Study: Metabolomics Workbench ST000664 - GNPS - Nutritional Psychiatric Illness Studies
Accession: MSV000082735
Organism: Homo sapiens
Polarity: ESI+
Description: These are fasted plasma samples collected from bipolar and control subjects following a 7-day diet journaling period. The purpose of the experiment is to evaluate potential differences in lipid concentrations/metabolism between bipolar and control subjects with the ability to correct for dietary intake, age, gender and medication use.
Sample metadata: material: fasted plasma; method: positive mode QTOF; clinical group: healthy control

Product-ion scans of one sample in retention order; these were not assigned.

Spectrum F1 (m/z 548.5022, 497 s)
       m/z norm. int.
---------------------
   107.049       22.9
   149.061       43.8
   163.111        7.2
   167.070       19.6
   219.176        4.3
   419.353       97.5
   475.413      100.0
   531.475       14.4
   548.499       68.2

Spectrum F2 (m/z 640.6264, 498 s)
       m/z norm. int.
---------------------
   195.035        2.6
   264.267        2.9
   272.262        1.8
   282.281        5.9
   300.294        4.6
   318.306        2.9
   340.362        2.4
   341.305        3.9
   371.054        3.3
   604.591        7.0
   605.411        1.8
   605.538       10.4
   622.609       52.3
   640.618      100.0

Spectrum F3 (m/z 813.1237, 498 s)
       m/z norm. int.
---------------------
   184.074      100.0
   185.075        3.5
   627.546        5.0
   632.633        5.2
   778.604        7.0
   779.637        3.5
   786.593        6.4
   788.646        7.9
   794.664        7.4
   794.700        4.4
   809.572        3.6
   809.664        7.0
   810.575        5.3
   810.646        9.6

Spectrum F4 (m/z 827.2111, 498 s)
       m/z norm. int.
---------------------
   184.074       48.6
   185.077        3.2
   654.613       16.5
   655.620       12.8
   778.606       32.9
   779.611       28.8
   815.697      100.0
   816.701       90.4
   817.719        4.1

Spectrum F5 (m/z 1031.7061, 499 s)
       m/z norm. int.
---------------------
   778.606       11.4
   837.677      100.0
  1031.706       17.1

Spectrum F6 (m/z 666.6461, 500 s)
       m/z norm. int.
---------------------
    59.063        6.1
   264.274        1.6
   282.281        1.6
   300.287        1.3
   311.294        1.6
   318.303        1.2
   337.272        2.4
   369.351       11.4
   590.593        1.4
   630.627        1.8
   631.563       11.3
   648.628       23.9
   649.565        2.0
   666.644      100.0

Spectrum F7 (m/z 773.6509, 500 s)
       m/z norm. int.
---------------------
   184.073        6.8
   264.269        5.7
   392.385        3.2
   614.621       28.3
   632.631       92.2
   755.640       12.3
   773.648      100.0

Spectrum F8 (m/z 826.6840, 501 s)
       m/z norm. int.
---------------------
   184.074       29.5
   654.620       14.9
   778.604       32.2
   779.616        3.1
   815.699      100.0
   816.705        9.6

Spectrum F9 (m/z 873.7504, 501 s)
       m/z norm. int.
---------------------
   184.074       16.4
   815.699      100.0
   873.749       16.7

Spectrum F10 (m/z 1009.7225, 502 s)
       m/z norm. int.
---------------------
   184.074       13.5
   815.699      100.0
  1009.721       25.6

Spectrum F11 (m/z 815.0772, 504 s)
       m/z norm. int.
---------------------
   184.074      100.0
   264.269       11.2
   265.273       10.8
   427.013        4.4
   603.029        8.0
   616.631        7.8
   621.040        7.6
   632.632        4.1
   633.636        8.1
   634.636       30.3
   652.651        3.7
   796.691       82.8
   797.058        5.6
   797.688        6.1

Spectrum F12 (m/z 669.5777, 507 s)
       m/z norm. int.
---------------------
    59.063      100.0
   195.036       13.5
   369.352        9.0
   370.357       15.8
   441.990        6.3
   475.191        4.4
   609.076        6.6
   609.264        7.4
   611.628        5.8
   633.634       16.0
   634.515        6.3
   639.376        6.8
   651.535        5.1
   651.649       32.4

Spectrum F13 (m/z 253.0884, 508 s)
       m/z norm. int.
---------------------
    59.064       45.2
    88.937        3.3
   116.969       75.6
   134.979        6.4
   195.037      100.0
   253.089       13.3

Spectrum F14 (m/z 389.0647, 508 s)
       m/z norm. int.
---------------------
   116.968       27.8
   134.978        3.9
   195.036      100.0
   371.055       20.1
   389.065        7.6

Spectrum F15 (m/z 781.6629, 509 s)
       m/z norm. int.
---------------------
    59.062        5.1
   184.074        3.7
   306.281        7.2
   361.282        5.1
   598.485        3.9
   661.508        6.1
   721.459        3.5
   721.512        3.8
   721.578       15.4
   722.495        4.0
   722.542        4.2
   746.640        3.5
   764.528        8.4
   781.661      100.0

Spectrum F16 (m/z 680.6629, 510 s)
       m/z norm. int.
---------------------
    59.063       19.6
   264.267        3.0
   381.299        1.1
   427.013        0.9
   439.200        1.6
   495.265        3.8
   551.329        4.2
   603.028        0.8
   604.604        5.6
   607.387        7.0
   621.040        1.2
   662.638        1.2
   663.449       20.6
   680.666      100.0

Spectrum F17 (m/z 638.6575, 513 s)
       m/z norm. int.
---------------------
    59.063        9.4
   264.265        7.1
   283.271        4.1
   284.293        3.3
   311.297        3.4
   339.289       65.4
   341.301        3.6
   509.177       12.8
   602.596        3.6
   603.533      100.0
   620.584        3.6
   620.611        7.3
   620.641        4.8
   621.301       28.1

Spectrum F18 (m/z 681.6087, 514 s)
       m/z norm. int.
---------------------
    59.063       78.5
   370.344        6.2
   427.015       10.1
   440.202        5.2
   495.265        9.1
   496.277       12.4
   552.325       19.5
   604.601        7.2
   605.599       15.7
   605.636        5.5
   608.401       35.7
   621.036        5.9
   623.623        6.2
   664.455      100.0

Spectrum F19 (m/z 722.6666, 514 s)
       m/z norm. int.
---------------------
   100.112        3.0
   301.220        3.6
   319.230        6.1
   369.351      100.0
   605.606       16.7
   623.625        5.1
   687.555        3.1
   687.586        5.1

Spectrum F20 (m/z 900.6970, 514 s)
       m/z norm. int.
---------------------
    59.064       10.0
   195.036       29.4
   237.081        4.8
   253.090       92.7
   601.521       25.2
   627.467       10.3
   706.572        9.9
   706.681       21.4
   717.615       42.2
   840.692        7.4
   840.722        8.0
   841.611      100.0
   841.655        5.5
   842.664       12.6

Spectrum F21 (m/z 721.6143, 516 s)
       m/z norm. int.
---------------------
    59.063       30.6
   236.237       27.6
   264.271       15.6
   321.207       14.5
   369.348       17.0
   370.349       31.1
   451.233       17.2
   580.540      100.0
   586.592       19.0
   604.612       97.3
   622.609       30.2
   622.631       31.5
   661.528       10.4
   663.638       10.4

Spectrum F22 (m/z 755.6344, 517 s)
       m/z norm. int.
---------------------
    59.063        7.3
   429.384        4.1
   454.360        2.4
   481.383        3.1
   481.397        3.1
   482.377       10.0
   566.783        1.4
   614.546        1.4
   656.643        2.9
   670.609       36.2
   693.571       10.5
   693.614        1.5
   738.624        7.0
   755.628      100.0

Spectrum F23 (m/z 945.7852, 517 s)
       m/z norm. int.
---------------------
    59.065        3.5
   195.028        0.6
   885.485        1.2
   885.562        4.8
   885.655        3.0
   928.702        2.4
   928.749        1.2
   945.785      100.0

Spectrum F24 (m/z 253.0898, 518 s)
       m/z norm. int.
---------------------
    59.063       43.2
   116.969       74.9
   134.978        7.0
   195.037      100.0
   253.090       13.3

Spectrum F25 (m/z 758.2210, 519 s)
       m/z norm. int.
---------------------
   147.066        1.8
   184.075        5.1
   207.034        1.8
   221.086        3.5
   281.052       17.2
   295.105        1.0
   299.062        1.5
   326.969        1.7
   341.019        8.4
   355.070        6.0
   415.039        6.0
   429.089        9.5
   503.108       13.2
   758.221      100.0

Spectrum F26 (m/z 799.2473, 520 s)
       m/z norm. int.
---------------------
    59.063        4.8
   217.018       61.6
   393.037        3.1
   411.047      100.0
   587.053        8.9
   605.073       32.3
   781.083        3.7
   799.240       55.7

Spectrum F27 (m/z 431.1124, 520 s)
       m/z norm. int.
---------------------
   116.968       18.0
   134.979        4.2
   195.036       68.8
   237.083      100.0
   431.115        8.2

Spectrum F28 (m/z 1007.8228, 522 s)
       m/z norm. int.
---------------------
   282.279       62.6
   310.311       11.4
   583.507        7.1
   611.542       31.0
   627.540        6.2
   722.516        7.2
   813.677        7.6
   813.701        5.8
   813.722       10.8
   837.674        6.4
   947.596        8.5
   947.642        5.1
   990.711       10.4
   990.794      100.0

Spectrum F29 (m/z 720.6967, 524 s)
       m/z norm. int.
---------------------
    59.063       12.3
   175.146        1.2
   184.071        4.3
   317.204        1.1
   369.349        8.6
   369.364        3.6
   370.360        1.5
   579.537       33.8
   590.450        1.3
   644.613        1.4
   644.643        1.8
   660.616        1.7
   703.561        4.9
   720.696      100.0

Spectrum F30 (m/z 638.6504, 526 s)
       m/z norm. int.
---------------------
   250.253        3.6
   251.255        4.0
   264.268       13.0
   265.272       17.5
   266.276        6.6
   602.614       10.1
   603.529        3.9
   620.623      100.0

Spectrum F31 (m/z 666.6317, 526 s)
       m/z norm. int.
---------------------
   250.259        4.1
   252.267        7.8
   264.268       20.8
   282.284        6.0
   339.292        3.2
   369.353       35.3
   618.601        3.6
   618.622        6.4
   630.609       19.2
   630.631        9.1
   631.563       13.8
   648.635      100.0
   666.627       55.7

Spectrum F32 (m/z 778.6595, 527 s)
       m/z norm. int.
---------------------
   100.111        4.6
   209.010        2.1
   221.044        7.8
   237.038        2.2
   461.298        6.3
   473.329       14.2
   491.337        8.1
   713.587        4.3
   718.607        5.5
   725.618        7.9
   743.615       46.4
   760.759        4.0
   761.637        8.2
   778.665      100.0

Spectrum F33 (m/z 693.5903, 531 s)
       m/z norm. int.
---------------------
    59.062        3.6
   195.036        2.1
   321.225        2.0
   342.974        2.7
   429.360        1.5
   578.530        1.8
   619.543        0.9
   635.510        6.5
   635.554       21.1
   635.598        9.3
   658.550        3.8
   691.389        3.9
   693.589      100.0

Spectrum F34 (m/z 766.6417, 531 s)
       m/z norm. int.
---------------------
    88.077        6.2
   184.073       12.5
   467.372        7.4
   493.382       14.2
   577.493        5.0
   577.519        2.1
   580.526        2.9
   581.515        2.1
   581.537        5.2
   625.498        9.6
   649.618        2.3
   684.626        5.8
   713.478        2.4
   766.639      100.0

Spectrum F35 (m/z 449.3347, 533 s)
       m/z norm. int.
---------------------
    59.064      100.0
   116.973        9.1
   195.038       41.1
   196.041       23.5
   197.044        8.8
   225.025        9.5
   255.002       10.1
   266.963       13.7
   293.001        7.2
   328.992       17.2
   330.936        7.6
   388.917        4.1
   431.021        4.4
   432.342        8.7

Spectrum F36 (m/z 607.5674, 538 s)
       m/z norm. int.
---------------------
    59.060       18.5
   123.120       12.6
   195.035       23.8
   217.013       41.8
   217.026       22.3
   413.262      100.0
   432.330       15.7
   495.289       16.8
   551.310        8.9

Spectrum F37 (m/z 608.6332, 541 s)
       m/z norm. int.
---------------------
   217.013        1.9
   239.166        2.3
   240.276        2.9
   268.299       29.7
   286.318        6.1
   340.356       10.7
   413.257        1.7
   414.269        2.9
   573.595        1.5
   590.572        3.6
   590.619       34.0
   591.351        4.1
   591.572        6.6
   608.634      100.0

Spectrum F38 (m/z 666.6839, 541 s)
       m/z norm. int.
---------------------
    59.064       13.4
   161.131        4.4
   259.241        4.1
   279.279        3.6
   311.290        3.2
   313.284        3.9
   369.355       85.1
   524.961        8.3
   630.634        7.3
   631.575        6.9
   648.644       24.3
   648.678       10.7
   649.557        4.6
   666.684      100.0

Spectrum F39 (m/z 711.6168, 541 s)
       m/z norm. int.
---------------------
    59.065       32.8
   341.208        7.1
   384.359        5.1
   632.643       22.7
   650.641        9.9
   694.605       10.2
   711.613      100.0

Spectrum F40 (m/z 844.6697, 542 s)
       m/z norm. int.
---------------------
   116.966        2.6
   184.075        6.1
   195.036       48.0
   650.607        1.5
   784.555        1.8
   784.597        2.2
   784.628        1.7
   786.591        5.4
   844.669      100.0

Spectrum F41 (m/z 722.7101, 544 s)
       m/z norm. int.
---------------------
    59.063       12.8
   278.285        1.4
   369.352        1.2
   607.572        1.0
   623.644        0.6
   635.649        1.9
   646.648        5.2
   664.665        1.2
   704.688        0.8
   705.495        2.0
   720.428        0.5
   722.711      100.0

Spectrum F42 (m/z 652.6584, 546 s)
       m/z norm. int.
---------------------
   266.283        4.4
   284.293       10.2
   302.305        2.8
   368.389        6.9
   616.639        5.3
   634.647       88.0
   652.657      100.0

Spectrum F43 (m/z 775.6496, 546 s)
       m/z norm. int.
---------------------
    59.063        6.1
   184.072        4.7
   195.043        1.9
   262.245        3.7
   445.205        4.7
   445.226        2.2
   658.649        7.4
   715.434       12.4
   715.465       28.7
   716.443        7.3
   757.516        2.5
   757.552        3.1
   767.007        1.9
   775.639      100.0

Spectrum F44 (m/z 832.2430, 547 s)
       m/z norm. int.
---------------------
   147.069        1.3
   184.074        1.9
   221.083        3.1
   281.049        6.2
   341.017        2.4
   355.068       18.1
   369.136        1.2
   415.030        2.0
   429.093        2.9
   503.109        2.1
   649.501        2.1
   772.611        1.8
   773.505        2.1
   832.232      100.0

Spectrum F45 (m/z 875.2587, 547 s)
       m/z norm. int.
---------------------
    59.063        5.5
   575.503        6.3
   576.510        2.5
   577.524        4.4
   578.517        2.1
   601.518        7.0
   602.524        2.6
   603.046        2.9
   634.638        2.7
   681.015        2.3
   797.052        3.9
   813.564        2.9
   817.701        2.5
   875.261      100.0

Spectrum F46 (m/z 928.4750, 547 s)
       m/z norm. int.
---------------------
    59.064        2.1
   565.240        0.7
   843.414        4.4
   847.586        1.2
   863.584        0.8
   868.594        0.8
   870.409        2.5
   870.433        1.7
   870.463        0.6
   893.675        0.8
   893.735        0.6
   901.417        1.0
   901.461       12.2
   928.474      100.0

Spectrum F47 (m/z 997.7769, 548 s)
       m/z norm. int.
---------------------
   429.372       70.1
   430.381       13.4
   445.363       31.4
   488.424        2.5
   488.439        4.6
   503.431        2.6
   504.425        2.5
   937.533        3.4
   997.785      100.0

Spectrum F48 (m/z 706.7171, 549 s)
       m/z norm. int.
---------------------
    59.064       19.3
   184.075       16.1
   305.239        6.9
   367.329       20.6
   369.350       91.0
   384.326       12.0
   385.348       40.5
   407.348        9.3
   629.533       38.2
   647.533        5.7
   671.585       30.4
   689.597       10.0
   689.707       12.8
   706.715      100.0

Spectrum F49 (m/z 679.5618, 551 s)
       m/z norm. int.
---------------------
    59.070        6.3
   278.282        9.5
   353.217        4.1
   413.270        5.9
   619.466        3.6
   619.493        7.9
   619.514       25.2
   621.383        4.9
   637.522       11.1
   643.680        4.9
   661.648       29.3
   661.682       18.2
   662.530        3.8
   679.565      100.0

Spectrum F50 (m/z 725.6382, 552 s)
       m/z norm. int.
---------------------
    59.063       15.7
   195.035        1.2
   453.485        0.5
   542.461        0.6
   542.484        0.6
   542.507        1.1
   643.288        0.9
   666.452        0.9
   666.483        3.9
   723.368        1.3
   725.636      100.0

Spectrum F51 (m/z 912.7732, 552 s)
       m/z norm. int.
---------------------
   285.233       13.4
   575.501       55.4
   577.518       15.3
   591.488       18.9
   599.477       15.0
   599.503       39.2
   599.525       14.6
   613.453        9.8
   613.481       34.2
   615.498       63.6
   617.518       22.0
   621.468       23.8
   877.728       69.3
   895.729      100.0

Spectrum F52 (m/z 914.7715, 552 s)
       m/z norm. int.
---------------------
   184.071        3.8
   339.285        4.3
   597.477       16.6
   599.493        5.9
   601.525       10.1
   603.541        9.8
   615.492        8.6
   617.500        7.0
   827.677        3.8
   829.534        3.8
   856.716        8.2
   879.740      100.0
   896.732        4.0
   914.771       74.7

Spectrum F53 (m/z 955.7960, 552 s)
       m/z norm. int.
---------------------
    59.064        2.7
   184.070        2.8
   431.358        2.2
   432.362        2.3
   445.378        3.0
   446.388        2.0
   461.378        1.6
   760.587        3.4
   761.547        3.1
   761.627        1.9
   895.563        2.0
   895.689        7.4
   920.703        2.5
   955.810      100.0

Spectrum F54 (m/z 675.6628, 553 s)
       m/z norm. int.
---------------------
   360.352       75.0
   640.626      100.0
   658.634        3.6
   675.661       28.2

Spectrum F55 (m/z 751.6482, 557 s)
       m/z norm. int.
---------------------
    59.064       10.3
   195.040        2.2
   255.098        2.5
   257.106        1.3
   257.124        3.2
   361.275        4.5
   369.354        3.0
   577.469        0.9
   604.531        2.9
   633.531       10.7
   682.632        1.0
   733.686        1.1
   734.502        4.2
   751.652      100.0

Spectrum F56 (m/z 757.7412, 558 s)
       m/z norm. int.
---------------------
    83.087        2.5
   100.114       43.0
   337.241        7.6
   338.245        5.9
   355.255        1.5
   696.584        1.3
   697.587       21.5
   757.743      100.0

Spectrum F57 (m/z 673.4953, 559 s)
       m/z norm. int.
---------------------
   358.341       13.2
   638.613      100.0
   656.615        3.9

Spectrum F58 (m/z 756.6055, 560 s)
       m/z norm. int.
---------------------
   100.113        2.0
   337.241       19.7
   355.260        3.4
   397.300        2.7
   696.579       39.1
   756.604      100.0

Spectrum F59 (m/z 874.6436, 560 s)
       m/z norm. int.
---------------------
   195.036        3.6
   217.019       49.1
   680.620      100.0
   874.646       97.7

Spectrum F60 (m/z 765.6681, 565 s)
       m/z norm. int.
---------------------
    59.063        8.2
   100.114        1.8
   468.402        1.6
   469.407        1.6
   492.450        1.6
   520.423        1.7
   576.504        3.6
   579.518        2.0
   580.538       18.6
   680.619       23.4
   689.575        2.8
   689.605        3.1
   705.496        1.9
   765.669      100.0
